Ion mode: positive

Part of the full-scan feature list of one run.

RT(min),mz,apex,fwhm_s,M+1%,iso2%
2.36,599.798,4.8e3,2,-,-
2.36,231.910,4.8e3,4,-,-
2.36,717.588,4.2e3,2,120,-
2.36,567.492,4.0e3,2,-,-
2.36,599.545,3.6e3,2,75,-
2.36,786.411,3.5e3,3,123,-
2.36,640.083,3.4e3,2,62,-
2.36,595.308,3.4e3,3,66,-
2.37,529.027,4.8e3,2,82,-
2.37,718.352,3.8e3,2,-,-
2.37,386.628,1.5e4,2,-,-
2.37,734.299,1.3e4,2,29,-
2.37,410.224,4.5e3,2,49,-
2.38,577.261,7.8e3,2,-,-
2.38,335.856,7.6e3,2,63,-
2.38,441.330,6.9e3,2,35,-
2.38,512.279,6.7e3,2,-,-
2.38,257.975,5.1e3,3,-,-
2.38,341.856,4.0e3,3,77,-
2.38,114.091,1.9e4,2,-,-
2.38,236.070,4.3e3,9,-,-
2.39,257.979,5.2e3,7,-,-
2.39,682.038,4.9e3,2,116,-
2.39,236.999,4.5e3,4,-,-
2.39,534.622,3.9e3,2,-,-
2.40,525.285,6.5e3,1,69,-
2.40,118.122,5.4e3,7,-,-
2.40,438.256,4.6e3,2,-,-
2.40,692.709,3.5e3,2,-,-
2.40,272.936,6.4e3,3,-,-
2.40,692.049,4.9e3,2,-,-
2.40,419.895,3.9e3,3,57,-
2.41,346.220,7.9e3,3,-,-
2.41,472.927,5.9e3,2,83,-
2.41,448.258,3.8e3,3,-,-
2.41,414.230,3.3e3,3,71,-
2.41,597.313,3.9e3,2,94,-
2.42,261.143,2.3e4,2,-,-
2.42,466.923,5.6e3,2,-,-
2.42,329.695,4.9e3,2,48,-
2.42,676.336,8.7e3,2,41,-
2.42,676.583,6.8e3,2,-,-
2.42,332.176,4.2e3,3,-,-
2.42,455.207,4.0e3,2,-,-
2.42,341.658,3.8e3,1,-,-
2.42,663.338,3.6e3,2,75,-
2.43,558.286,8.3e3,3,-,-
2.43,676.082,6.8e3,2,86,-
2.43,457.224,5.0e3,2,-,-
2.43,601.315,3.9e3,3,54,-
2.43,464.571,8.2e3,2,73,-
2.43,558.037,7.0e3,3,73,-
2.43,439.722,4.1e3,1,-,-
2.43,585.962,4.0e3,2,-,-
2.44,283.175,1.9e4,2,-,-
2.44,139.018,8.7e3,117,-,-
2.44,586.289,4.3e3,3,-,-
2.44,504.938,1.4e4,3,90,-
2.44,381.610,1.1e4,2,18,-
2.44,513.265,1.1e4,2,22,-
2.44,373.623,5.8e3,2,44,-
2.44,627.324,5.3e3,2,75,-
2.44,341.631,5.2e3,2,40,-
2.44,218.977,4.2e3,4,-,-
2.44,174.057,3.3e3,2,-,-
2.45,155.155,9.7e3,2,-,-
2.45,354.645,4.9e3,2,55,-
2.46,236.995,4.3e3,3,-,-
2.46,239.966,6.2e3,20,-,-
2.46,547.947,3.4e3,2,100,-
2.47,434.876,8.4e3,3,74,-
2.47,651.809,5.1e3,2,70,-
2.47,471.203,4.7e3,3,-,-
2.47,447.523,4.0e3,1,72,-
2.47,359.168,3.7e3,1,-,-
2.48,458.555,8.7e3,2,-,-
2.48,458.883,6.6e3,3,-,-
2.48,257.975,5.2e3,3,-,-
2.48,126.991,4.6e3,18,-,-
2.48,461.251,4.4e3,2,73,-
2.48,454.729,3.6e3,2,50,-
2.48,231.907,5.6e3,5,-,-
2.49,128.019,1.3e4,105,-,-
2.49,490.210,8.6e3,2,65,-
2.49,715.837,7.2e3,2,75,-
2.49,301.119,5.9e3,4,16,-
2.49,367.910,3.6e3,2,-,-
2.49,505.263,1.0e4,3,64,-
2.49,384.771,5.2e3,2,52,-
2.49,424.897,3.8e3,2,83,-
2.49,368.159,3.4e3,2,-,-
2.50,174.021,1.8e4,3,-,-
2.50,779.855,1.3e4,3,77,-
2.50,771.870,9.0e3,2,81,-
2.50,532.886,7.9e3,3,-,-
2.50,514.916,7.7e3,2,89,-
2.50,507.591,6.1e3,3,73,-
2.50,231.910,5.0e3,3,-,-
2.50,533.557,3.5e3,1,-,-
2.50,527.565,3.4e3,2,93,-
